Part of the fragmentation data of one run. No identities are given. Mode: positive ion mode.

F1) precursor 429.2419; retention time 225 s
mz = [70.0130, 86.0491, 110.0288, 116.0300, 118.0267, 129.0653, 130.0272, 132.0422, 144.0455, 155.0538, 157.0436, 158.0504, 159.0564, 170.0537, 171.0610, 172.0644, 173.0407, 183.1198, 185.0637, 198.0954, 199.0581, 210.0994, 217.0769, 227.1306, 228.1335, 235.0974, 254.1088, 270.1406, 284.1582, 298.1589, 299.1624, 312.1542, 316.1506, 317.1549, 355.2489, 429.2402];
intensity = [44, 83, 111, 64, 39, 62, 115, 67, 236, 41, 127, 627, 145, 57, 485, 43, 38, 36, 36, 42, 72, 62, 35, 999, 189, 43, 80, 39, 68, 682, 117, 68, 509, 111, 54, 54];

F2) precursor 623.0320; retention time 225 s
mz = [289.9268, 331.9401, 351.9475, 393.9607, 395.9557, 413.9674, 415.9652, 455.9814, 457.9751, 475.9873, 477.9840, 540.0030, 541.0042, 558.0153, 623.0322];
intensity = [52, 65, 80, 128, 37, 85, 92, 125, 43, 157, 295, 738, 99, 245, 999];

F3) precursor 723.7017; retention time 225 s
mz = [70.0123, 116.0305, 118.0467, 120.0405, 166.0299, 183.1202, 195.0846, 205.0914, 211.1183, 212.1149, 226.0952, 229.1324, 269.0854, 295.1605, 296.1427, 297.1453, 316.1377, 323.1549, 324.1575, 326.1938, 363.1685, 380.1612, 395.2196, 397.1551, 410.1930, 430.2202, 485.2365, 527.2798, 528.2791, 623.8128, 633.3180, 673.3422, 674.3474, 682.3496, 682.8566, 683.3508];
intensity = [127, 178, 172, 313, 128, 251, 148, 650, 140, 240, 297, 271, 231, 155, 197, 135, 118, 574, 120, 165, 127, 167, 266, 191, 165, 266, 229, 999, 289, 138, 131, 290, 182, 299, 194, 129];

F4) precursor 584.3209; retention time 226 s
mz = [70.0129, 86.0476, 98.0519, 110.0299, 116.0298, 120.0405, 126.0168, 129.0640, 146.0017, 155.0468, 164.0151, 169.1374, 183.1196, 184.1222, 195.0854, 197.1382, 198.1406, 211.1188, 212.1233, 217.1095, 225.1351, 226.0938, 226.1339, 229.1313, 231.1013, 232.1017, 259.0984, 260.1007, 261.1035, 263.1193, 264.1210, 326.1924, 356.1599, 357.1613, 360.1798, 361.1825];
intensity = [166, 34, 96, 79, 149, 86, 82, 40, 36, 31, 42, 43, 388, 40, 58, 191, 32, 258, 38, 37, 158, 35, 30, 103, 537, 82, 318, 69, 31, 769, 119, 145, 99, 32, 999, 238];

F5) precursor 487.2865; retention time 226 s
mz = [70.0134, 105.0268, 120.0406, 127.0485, 132.0432, 133.0469, 155.0479, 160.0415, 169.1020, 188.1147, 189.0744, 189.1182, 213.1127, 215.1140, 216.1170, 217.1450, 229.1101, 230.1134, 245.1431, 246.1465, 255.1129, 257.1075, 258.1099, 272.1415, 273.1414, 274.1443, 275.1204, 374.1967, 375.1994, 487.2857];
intensity = [100, 91, 35, 38, 515, 50, 57, 28, 40, 999, 48, 157, 22, 996, 152, 63, 490, 90, 733, 122, 22, 125, 23, 45, 507, 93, 23, 497, 123, 80];

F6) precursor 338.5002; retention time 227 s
mz = [70.0134, 84.0334, 102.0109, 104.0096, 110.0293, 111.0312, 115.0443, 116.0297, 120.0406, 123.0532, 129.0638, 130.0487, 139.0868, 147.0785, 155.0576, 168.0850, 182.0804, 184.0788, 198.0786, 212.0929, 214.1088, 215.1102, 217.1074, 226.1051, 226.1305, 231.0997, 240.1077, 244.1434, 245.1081, 245.1477, 248.1276, 249.1126, 266.1420, 274.1351, 313.1706, 325.1265];
intensity = [233, 167, 47, 43, 999, 55, 38, 50, 121, 73, 277, 180, 67, 329, 65, 41, 46, 96, 37, 39, 570, 81, 152, 133, 81, 68, 74, 729, 87, 83, 95, 67, 151, 74, 60, 45];

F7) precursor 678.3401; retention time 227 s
mz = [70.0138, 110.0296, 116.0291, 120.0400, 183.1201, 184.1229, 205.0933, 211.1189, 212.1199, 226.0951, 229.1325, 233.1070, 235.0952, 258.0420, 261.1031, 266.1024, 275.1541, 278.1334, 303.1538, 323.1562, 325.1268, 325.1880, 326.1298, 326.1938, 327.1319, 327.1978, 353.1240, 353.1833, 354.1252, 363.1633, 365.1295, 376.1784, 450.1825, 527.2780, 628.2931, 675.2911];
intensity = [100, 45, 110, 110, 507, 61, 71, 546, 113, 43, 172, 86, 56, 201, 68, 60, 68, 52, 82, 71, 999, 57, 217, 239, 63, 51, 605, 57, 114, 74, 45, 82, 86, 105, 40, 39];

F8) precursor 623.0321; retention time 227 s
mz = [116.0293, 183.1200, 211.1202, 229.1314, 273.1157, 289.9246, 301.1127, 331.9395, 351.9508, 393.9618, 395.9614, 413.9674, 415.9656, 455.9817, 457.9782, 475.9894, 477.9830, 540.0027, 541.0055, 558.0146, 623.0328];
intensity = [40, 90, 79, 39, 143, 44, 93, 103, 53, 153, 40, 93, 105, 153, 49, 161, 324, 827, 95, 295, 999];

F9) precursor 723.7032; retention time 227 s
mz = [101.0249, 116.0310, 120.0398, 183.1196, 195.0858, 205.0930, 211.1188, 212.1156, 226.0948, 229.1297, 244.1064, 269.0877, 278.1333, 295.1588, 296.1433, 323.1566, 326.1944, 363.1658, 367.2220, 380.1629, 380.6693, 395.2215, 397.1583, 410.1936, 430.2210, 485.2363, 485.7345, 527.2801, 528.2835, 623.8125, 632.8199, 673.3411, 673.8536, 674.3545, 682.3552, 682.8538];
intensity = [107, 141, 314, 95, 104, 397, 144, 96, 158, 179, 117, 199, 102, 107, 105, 317, 197, 118, 92, 175, 95, 97, 129, 154, 246, 231, 109, 999, 213, 125, 117, 152, 147, 119, 220, 154];

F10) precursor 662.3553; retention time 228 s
mz = [70.0131, 110.0289, 112.0697, 116.0309, 120.0413, 129.0617, 136.0372, 146.0616, 147.0430, 211.1181, 217.1010, 227.0847, 229.1317, 233.1049, 234.1090, 244.1076, 245.1110, 259.1591, 260.1599, 261.1032, 262.1070, 263.1139, 269.0881, 278.1323, 279.1155, 287.1586, 288.1621, 296.1455, 326.1955, 341.1657, 376.1747, 377.1764, 380.1572, 384.2163, 395.2181, 485.2387];
intensity = [152, 141, 179, 208, 261, 84, 138, 154, 82, 113, 92, 97, 210, 999, 182, 441, 101, 708, 170, 642, 108, 85, 115, 145, 198, 472, 122, 97, 80, 390, 436, 111, 78, 163, 105, 109];

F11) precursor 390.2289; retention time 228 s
mz = [105.0270, 120.0408, 121.0438, 130.0271, 131.0350, 132.0432, 133.0464, 143.0498, 159.0724, 188.1150, 189.1181, 217.1449, 231.1263, 232.1296, 245.1434, 273.1411, 277.1364, 278.1396, 390.2299];
intensity = [43, 199, 20, 43, 38, 507, 52, 30, 20, 999, 140, 29, 160, 25, 162, 51, 399, 69, 31];

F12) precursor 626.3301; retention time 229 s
mz = [70.0135, 116.0299, 178.0305, 183.1198, 184.1229, 188.0174, 206.0301, 211.1189, 212.1220, 229.1319, 273.1157, 274.1183, 301.1128, 302.1166, 326.1935, 327.1931, 398.1725, 399.1760, 541.0060, 559.0164, 623.0328, 624.0359];
intensity = [57, 117, 23, 514, 69, 23, 112, 479, 70, 98, 999, 157, 632, 105, 197, 41, 197, 47, 63, 26, 452, 101];

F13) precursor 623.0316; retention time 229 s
mz = [70.0135, 116.0301, 183.1198, 206.0293, 211.1186, 229.1313, 273.1159, 274.1196, 301.1126, 302.1171, 326.1943, 331.9400, 351.9456, 393.9603, 398.1720, 413.9691, 415.9642, 455.9784, 475.9875, 477.9836, 540.0034, 541.0042, 558.0153, 623.0319];
intensity = [51, 103, 374, 114, 338, 108, 821, 91, 487, 53, 160, 71, 52, 166, 136, 105, 94, 118, 193, 305, 784, 63, 285, 999];

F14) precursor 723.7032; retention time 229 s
mz = [70.0130, 104.0081, 116.0286, 118.0457, 120.0401, 205.0916, 211.1180, 212.1135, 226.0943, 229.1324, 244.1073, 269.0860, 278.1325, 296.1418, 323.1573, 326.1942, 360.1788, 380.1601, 380.6648, 392.1860, 395.2216, 397.1537, 410.1863, 430.2237, 485.2387, 485.7374, 510.2523, 527.2795, 528.2828, 577.3180, 623.8173, 632.8171, 633.3187, 673.3408, 674.3507, 682.3588];
intensity = [154, 187, 194, 137, 309, 561, 153, 190, 201, 293, 132, 282, 164, 129, 549, 224, 118, 141, 140, 113, 226, 205, 146, 328, 216, 196, 124, 999, 309, 118, 117, 169, 134, 177, 238, 248];

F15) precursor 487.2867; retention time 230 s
mz = [70.0133, 105.0270, 110.0298, 116.0301, 120.0413, 127.0479, 129.0307, 130.0271, 132.0432, 133.0453, 136.0383, 155.0479, 160.0430, 169.1039, 188.1146, 189.0738, 189.1178, 215.1140, 216.1169, 217.1425, 229.1102, 230.1134, 245.1432, 246.1459, 257.1076, 272.1431, 273.1409, 274.1433, 374.1964, 375.2017, 487.2856];
intensity = [132, 91, 46, 58, 51, 61, 27, 24, 554, 58, 22, 47, 23, 24, 999, 61, 138, 847, 124, 62, 453, 71, 668, 116, 151, 40, 445, 78, 378, 121, 78];

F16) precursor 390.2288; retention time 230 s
mz = [70.0128, 86.0502, 105.0277, 110.0284, 120.0404, 129.0631, 130.0267, 131.0369, 132.0430, 133.0471, 143.0496, 148.9875, 174.0963, 188.1149, 189.1173, 217.1465, 231.1254, 232.1315, 245.1429, 246.1460, 273.1396, 277.1359, 278.1387, 390.2305];
intensity = [20, 23, 54, 31, 187, 22, 42, 27, 471, 47, 26, 20, 25, 999, 128, 25, 146, 21, 148, 33, 57, 444, 64, 44];

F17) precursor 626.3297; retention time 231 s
mz = [70.0135, 86.0489, 110.0305, 116.0296, 120.0399, 178.0316, 183.1199, 184.1230, 188.0163, 206.0303, 211.1185, 212.1220, 229.1329, 273.1156, 274.1194, 275.1216, 297.1320, 301.1133, 302.1173, 326.1923, 327.1946, 353.2170, 394.9583, 398.1725, 399.1780, 450.2532, 476.9953, 478.9892, 540.0078, 541.0066, 559.0209, 563.3383, 564.3445, 622.0276, 623.0322, 624.0353];
intensity = [45, 39, 37, 114, 29, 29, 411, 52, 22, 132, 419, 41, 114, 971, 152, 24, 36, 429, 108, 163, 44, 33, 23, 135, 44, 23, 28, 31, 33, 105, 37, 55, 22, 54, 999, 227];

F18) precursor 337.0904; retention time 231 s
mz = [70.0132, 83.0117, 83.9973, 84.0334, 92.9981, 96.0348, 102.0107, 105.0274, 110.0291, 111.0314, 120.0406, 122.0551, 123.0157, 123.0539, 129.0638, 130.0478, 138.0304, 139.0860, 147.0777, 155.0581, 167.0853, 203.0931, 214.1095, 217.1087, 226.1057, 226.1308, 231.1006, 240.1087, 244.1447, 245.1042, 245.1476, 248.1265, 249.1135, 266.1417, 313.1718, 337.0926];
intensity = [201, 26, 39, 167, 37, 27, 40, 32, 999, 63, 133, 30, 30, 32, 233, 162, 43, 52, 208, 48, 39, 31, 99, 88, 37, 42, 32, 58, 300, 41, 36, 42, 43, 98, 51, 39];

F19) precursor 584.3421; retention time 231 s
mz = [70.0135, 84.0319, 86.0490, 98.0529, 110.0285, 116.0298, 120.0407, 126.0152, 129.0654, 166.0530, 167.0863, 169.1406, 183.1211, 195.0835, 197.1379, 198.1376, 211.1186, 213.0966, 217.1066, 225.1356, 229.1310, 242.1065, 263.1198, 264.1248, 353.2151, 354.2205, 360.1790, 361.1825, 412.2761, 413.2785, 474.2605, 488.2854, 504.2599, 505.2625, 522.2654, 526.2397];
intensity = [54, 23, 44, 50, 41, 57, 63, 58, 31, 26, 23, 25, 28, 65, 189, 23, 32, 31, 24, 89, 58, 24, 826, 138, 69, 24, 999, 211, 75, 39, 33, 29, 250, 68, 36, 39];

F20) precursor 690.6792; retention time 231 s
mz = [116.0311, 120.0400, 211.1201, 212.1142, 226.0935, 229.1317, 244.1077, 245.1059, 266.1073, 269.0863, 278.1385, 323.1616, 326.1932, 327.1947, 331.1463, 337.2394, 363.1685, 380.1628, 395.2168, 412.2763, 413.2809, 428.2063, 429.2056, 430.2910, 485.2390, 485.7393, 504.2602, 526.2618, 533.7649, 632.8199, 633.3265, 673.3362, 673.8498, 682.3499, 682.8552, 687.4509];
intensity = [366, 410, 120, 140, 213, 460, 163, 116, 123, 198, 115, 294, 873, 123, 506, 240, 202, 138, 175, 621, 135, 999, 273, 296, 158, 161, 190, 215, 209, 172, 122, 203, 124, 178, 123, 130];

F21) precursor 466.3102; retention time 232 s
mz = [75.9893, 107.0429, 133.0646, 145.0661, 147.0823, 157.0677, 158.0480, 159.0837, 161.1002, 171.0852, 185.1039, 199.1210, 201.1366, 209.1067, 211.1224, 213.1385, 214.1414, 223.1244, 225.1405, 227.1193, 227.1553, 228.1228, 229.1342, 239.1574, 241.1732, 243.1521, 293.2103, 295.2256, 309.2399, 319.2268, 320.2293, 337.2393, 338.2429, 412.2758, 413.2797, 430.2884];
intensity = [64, 65, 68, 65, 79, 77, 237, 114, 73, 67, 86, 193, 66, 236, 118, 229, 54, 54, 96, 308, 163, 57, 74, 58, 90, 67, 70, 105, 54, 384, 108, 786, 212, 999, 306, 75];

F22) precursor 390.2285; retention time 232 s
mz = [105.0264, 119.0321, 120.0409, 130.0271, 131.0346, 132.0432, 133.0460, 143.0500, 159.0707, 171.0857, 188.1146, 189.1181, 217.1449, 231.1261, 232.1293, 245.1430, 246.1458, 273.1416, 277.1365, 278.1398, 390.2291];
intensity = [37, 21, 234, 31, 24, 490, 46, 24, 23, 26, 999, 134, 22, 186, 22, 155, 28, 56, 434, 77, 23];

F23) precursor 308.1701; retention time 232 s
mz = [83.0386, 103.0108, 120.0407, 121.0450, 131.0120, 146.0247, 149.0237, 166.0551, 167.0584];
intensity = [36, 66, 999, 113, 34, 102, 42, 204, 21];

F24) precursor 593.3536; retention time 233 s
mz = [86.0491, 110.0285, 112.0322, 120.0403, 121.0450, 130.0481, 131.0515, 132.0645, 157.1008, 185.0987, 203.1126, 214.0972, 229.1309, 232.1097, 233.1148, 233.1412, 234.1475, 250.1222, 251.1274, 260.1068, 261.1395, 262.1429, 278.1205, 278.1721, 279.1247, 316.2087, 327.1901, 332.1786, 345.2051, 355.1891, 373.2007, 391.2130, 392.2174, 444.2398, 504.2591, 510.2744];
intensity = [162, 35, 24, 499, 53, 688, 49, 69, 135, 160, 175, 78, 53, 75, 33, 101, 41, 262, 60, 38, 88, 33, 999, 72, 164, 42, 34, 30, 56, 28, 45, 142, 30, 24, 28, 25];

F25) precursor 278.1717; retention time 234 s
mz = [84.0324, 91.0080, 92.0114, 103.0104, 105.0266, 106.0301, 115.0129, 117.0292, 118.0330, 128.0234, 129.0317, 141.0337, 142.0411, 153.0362, 155.0518, 156.0553, 178.0479, 179.0554, 180.0594, 190.0498, 191.0573, 192.0630, 193.0726, 203.0590, 204.0661, 205.0745, 206.0781, 207.0905, 216.0661, 217.0761, 218.0842, 219.0878, 231.0936, 233.1095, 234.1124, 278.1717];
intensity = [67, 463, 29, 56, 623, 39, 110, 679, 54, 35, 281, 111, 29, 31, 433, 47, 293, 367, 50, 52, 999, 272, 168, 255, 318, 577, 105, 54, 29, 109, 729, 128, 50, 810, 160, 396];

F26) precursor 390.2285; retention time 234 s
mz = [70.0130, 84.0336, 86.0480, 91.0081, 105.0274, 110.0292, 118.0458, 119.0327, 120.0410, 121.0467, 129.0320, 130.0274, 131.0347, 132.0430, 133.0473, 143.0522, 148.9881, 159.0689, 174.0974, 188.1148, 189.1182, 190.1217, 209.0729, 217.1485, 227.0922, 231.1256, 245.1429, 267.0941, 273.1433, 277.1360, 278.1408];
intensity = [23, 28, 44, 22, 36, 44, 34, 31, 248, 22, 38, 29, 30, 461, 68, 28, 54, 38, 21, 999, 98, 28, 20, 40, 28, 207, 161, 77, 47, 411, 53];

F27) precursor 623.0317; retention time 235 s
mz = [70.0133, 229.1306, 289.9244, 331.9388, 351.9456, 359.1463, 393.9597, 413.9693, 415.9606, 455.9821, 457.9753, 475.9886, 477.9843, 540.0025, 541.0035, 558.0139, 623.0317];
intensity = [40, 42, 42, 85, 55, 50, 186, 119, 98, 142, 52, 175, 286, 829, 86, 305, 999];

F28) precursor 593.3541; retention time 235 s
mz = [86.0497, 116.0293, 120.0409, 121.0435, 129.0650, 130.0478, 131.0516, 132.0631, 157.1007, 185.0986, 203.1129, 204.1161, 214.0960, 229.1317, 232.1083, 233.1108, 233.1428, 244.1101, 250.1231, 251.1264, 260.1097, 261.1390, 278.1211, 278.1720, 279.1240, 316.2063, 324.1171, 345.1994, 373.1966, 391.2131, 392.2195, 462.2543, 504.2609, 505.2587, 518.1943, 549.2578];
intensity = [123, 50, 496, 46, 47, 783, 83, 97, 174, 152, 201, 54, 81, 71, 54, 45, 106, 50, 235, 43, 44, 91, 999, 146, 205, 69, 123, 46, 53, 169, 52, 45, 56, 86, 46, 61];

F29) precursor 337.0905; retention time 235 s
mz = [70.0132, 83.0129, 83.9962, 84.0330, 92.9985, 104.0095, 110.0291, 111.0312, 116.0303, 120.0413, 123.0170, 129.0633, 130.0486, 139.0486, 139.0879, 147.0774, 155.0586, 168.0817, 181.1037, 182.0816, 184.0795, 203.0891, 209.1026, 214.1084, 217.1084, 226.1313, 231.1020, 240.1070, 244.1437, 245.1506, 248.1260, 249.1123, 266.1454, 292.9699, 296.1416, 313.1721];
intensity = [192, 42, 38, 185, 28, 26, 999, 46, 32, 129, 25, 190, 150, 24, 31, 183, 44, 34, 30, 39, 37, 28, 24, 61, 67, 42, 41, 46, 293, 33, 45, 32, 87, 26, 25, 47];

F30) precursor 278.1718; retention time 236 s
mz = [79.0043, 84.0335, 91.0080, 92.0119, 98.9303, 103.0107, 105.0268, 106.0306, 115.0133, 117.0290, 118.0322, 129.0318, 130.0345, 141.0342, 153.0355, 155.0520, 156.0549, 178.0473, 179.0555, 180.0591, 190.0504, 191.0570, 192.0630, 193.0716, 203.0585, 204.0660, 205.0746, 206.0770, 207.0910, 217.0754, 218.0838, 219.0870, 231.0939, 233.1094, 234.1118, 278.1724];
intensity = [33, 75, 535, 32, 41, 50, 651, 67, 135, 719, 70, 249, 30, 109, 30, 469, 77, 307, 433, 40, 64, 999, 264, 185, 332, 340, 548, 94, 56, 106, 761, 131, 59, 871, 138, 380];

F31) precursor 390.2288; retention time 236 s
mz = [86.0491, 91.0070, 105.0251, 110.0302, 118.0463, 120.0412, 129.0621, 132.0435, 133.0457, 133.0628, 136.0460, 143.0515, 144.0324, 145.0663, 146.0628, 148.9876, 159.0807, 171.0871, 188.1150, 189.1168, 197.1062, 209.1060, 215.1150, 225.1404, 227.1146, 231.1244, 245.1416, 246.1466, 267.0926, 277.1368, 304.2042, 317.2122, 335.2227, 336.2278, 353.2348, 371.2509];
intensity = [56, 38, 79, 74, 48, 326, 89, 393, 47, 40, 37, 71, 48, 44, 37, 73, 38, 38, 999, 177, 40, 47, 45, 40, 45, 208, 195, 67, 93, 412, 37, 54, 110, 44, 89, 49];

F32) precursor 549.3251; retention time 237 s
mz = [83.9969, 84.0349, 86.0495, 110.0288, 115.0440, 116.0301, 120.0412, 129.0640, 132.0639, 136.0388, 157.0995, 173.0988, 183.1169, 185.1001, 198.0953, 203.1113, 206.0915, 207.0950, 213.0979, 229.1301, 234.0884, 235.0940, 244.1055, 245.1089, 269.1467, 294.1056, 316.2049, 326.1970, 331.1479, 337.0857, 347.1818, 363.1672, 428.2148, 493.1941, 546.2734, 547.2606];
intensity = [38, 50, 182, 86, 73, 131, 489, 100, 67, 57, 165, 42, 61, 121, 49, 224, 999, 150, 142, 169, 672, 136, 41, 73, 47, 44, 50, 52, 79, 49, 144, 42, 41, 47, 133, 74];

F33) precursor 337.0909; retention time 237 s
mz = [70.0134, 83.0115, 83.9956, 84.0331, 92.9984, 98.9332, 102.0113, 104.0101, 110.0292, 111.0323, 120.0405, 122.0565, 129.0635, 130.0483, 139.0874, 144.0093, 147.0773, 155.0578, 168.0836, 176.0852, 186.0995, 217.1069, 221.1122, 226.1057, 226.1323, 231.0971, 240.1091, 244.1437, 245.1453, 248.1284, 249.1134, 266.1428, 292.9692, 296.1425, 313.1701, 337.0919];
intensity = [219, 35, 39, 250, 30, 29, 31, 30, 999, 70, 155, 47, 211, 164, 54, 52, 244, 57, 32, 33, 49, 117, 38, 31, 71, 31, 56, 308, 33, 65, 94, 124, 29, 35, 56, 70];

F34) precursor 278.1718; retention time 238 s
mz = [84.0331, 91.0078, 92.0110, 98.9305, 103.0125, 105.0269, 106.0310, 115.0133, 116.9459, 117.0293, 118.0317, 129.0316, 141.0326, 153.0348, 155.0524, 156.0563, 178.0468, 179.0553, 180.0615, 190.0496, 191.0573, 192.0629, 193.0723, 194.9714, 203.0591, 204.0668, 205.0749, 206.0795, 207.0886, 217.0767, 218.0845, 219.0874, 231.0939, 233.1099, 234.1138, 278.1721];
intensity = [78, 479, 41, 45, 47, 634, 53, 129, 37, 772, 85, 241, 61, 43, 458, 48, 257, 382, 62, 40, 999, 237, 196, 34, 287, 352, 453, 80, 78, 138, 788, 122, 69, 825, 113, 411];

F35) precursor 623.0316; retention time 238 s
mz = [86.0485, 120.0409, 158.0846, 183.1199, 185.0997, 203.1123, 211.1189, 260.1434, 273.1162, 278.1551, 288.1414, 289.9237, 301.1133, 306.1538, 331.9400, 351.9496, 393.9622, 413.9663, 415.9632, 419.2451, 455.9815, 457.9801, 475.9883, 477.9834, 540.0025, 541.0048, 558.0137, 623.0328];
intensity = [36, 101, 146, 79, 68, 48, 64, 69, 90, 49, 49, 39, 73, 149, 60, 59, 155, 92, 108, 37, 120, 51, 157, 289, 737, 70, 289, 999];

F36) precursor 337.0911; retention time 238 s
mz = [70.0135, 84.0328, 92.9991, 96.0350, 102.0113, 110.0292, 111.0310, 120.0406, 122.0577, 123.0162, 129.0637, 130.0482, 138.0301, 139.0871, 144.0091, 147.0777, 151.0505, 155.0595, 167.0864, 168.0812, 184.0790, 205.0715, 217.1084, 226.1040, 226.1312, 227.1138, 231.1014, 240.1094, 244.1434, 245.1494, 248.1294, 249.1147, 266.1417, 292.9681, 313.1723, 337.0889];
intensity = [205, 214, 34, 32, 41, 999, 69, 132, 41, 39, 221, 177, 42, 68, 67, 174, 29, 73, 42, 45, 49, 40, 104, 33, 73, 32, 36, 56, 297, 39, 59, 33, 91, 41, 32, 60];

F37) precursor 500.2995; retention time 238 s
mz = [70.0142, 86.0488, 110.0291, 116.0284, 120.0400, 125.9827, 129.0639, 133.0630, 135.0796, 147.0833, 159.0839, 161.0990, 162.0613, 177.0953, 185.1028, 203.1132, 203.1536, 208.0380, 213.1369, 215.1531, 217.1715, 229.1351, 231.1002, 243.1883, 250.0924, 257.1697, 316.1364, 321.2459, 322.2440, 328.1464, 339.2566, 340.2578, 382.1971, 426.2923, 464.2777, 465.2824];
intensity = [105, 265, 236, 124, 136, 337, 115, 96, 131, 92, 117, 148, 95, 74, 141, 113, 70, 179, 95, 133, 77, 265, 93, 105, 89, 80, 85, 276, 74, 73, 359, 148, 71, 106, 999, 358];

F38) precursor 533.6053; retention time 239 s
mz = [70.0115, 84.0333, 102.0106, 110.0300, 116.0297, 117.0334, 120.0410, 129.0637, 132.0628, 136.0372, 155.0602, 169.1017, 181.0636, 183.1192, 197.0996, 217.1059, 226.1309, 227.0812, 228.0847, 229.0777, 245.1082, 248.1284, 261.1008, 266.1432, 274.1329, 298.1380, 312.1345, 326.1577, 337.0910, 363.1750, 371.6820, 372.1809, 377.1826, 395.1995, 526.2418, 531.3466];
intensity = [204, 189, 162, 430, 999, 120, 114, 529, 107, 127, 164, 287, 121, 117, 141, 168, 265, 896, 126, 195, 107, 154, 141, 192, 136, 226, 133, 253, 118, 118, 118, 156, 164, 127, 235, 172];

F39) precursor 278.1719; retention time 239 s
mz = [84.0325, 91.0082, 98.9308, 103.0101, 105.0265, 115.0128, 116.9462, 117.0293, 118.0316, 129.0325, 141.0344, 152.9705, 153.0362, 155.0519, 156.0556, 178.0471, 179.0553, 180.0592, 190.0499, 191.0574, 192.0627, 193.0721, 194.0797, 194.9711, 202.0545, 203.0589, 204.0660, 205.0748, 206.0762, 216.0698, 217.0771, 218.0848, 219.0875, 233.1102, 234.1126, 278.1716];
intensity = [57, 485, 104, 42, 611, 114, 75, 698, 52, 227, 111, 38, 51, 437, 61, 309, 373, 48, 52, 999, 287, 190, 41, 69, 40, 256, 332, 527, 130, 38, 112, 692, 133, 955, 119, 370];

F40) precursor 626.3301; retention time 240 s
mz = [70.0129, 110.0283, 116.0299, 120.0407, 183.1195, 184.1231, 185.1008, 188.0148, 206.0298, 211.1190, 212.1219, 229.1303, 244.1065, 264.1036, 273.1157, 274.1187, 292.1012, 293.1038, 301.1124, 302.1162, 326.1932, 327.1990, 398.1718, 405.1896, 476.9929, 477.9911, 478.9814, 511.2636, 516.2297, 540.0004, 541.0063, 542.0089, 559.0154, 622.0254, 623.0325, 624.0319];
intensity = [62, 24, 100, 77, 386, 26, 23, 59, 107, 314, 59, 74, 23, 52, 530, 110, 53, 23, 326, 65, 128, 40, 107, 41, 33, 27, 52, 26, 75, 41, 142, 25, 42, 51, 999, 324];

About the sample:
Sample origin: Photobacterium galatheae
Mass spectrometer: impact HD
Preparation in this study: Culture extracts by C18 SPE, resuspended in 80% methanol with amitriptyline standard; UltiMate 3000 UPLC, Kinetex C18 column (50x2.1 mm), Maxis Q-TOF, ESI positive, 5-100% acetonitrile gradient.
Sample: strain: DSM 100496; medium: DSMZ medium 535; extract: methanol; setting: growth temperature 28 C
Data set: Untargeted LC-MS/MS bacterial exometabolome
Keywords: Natural products
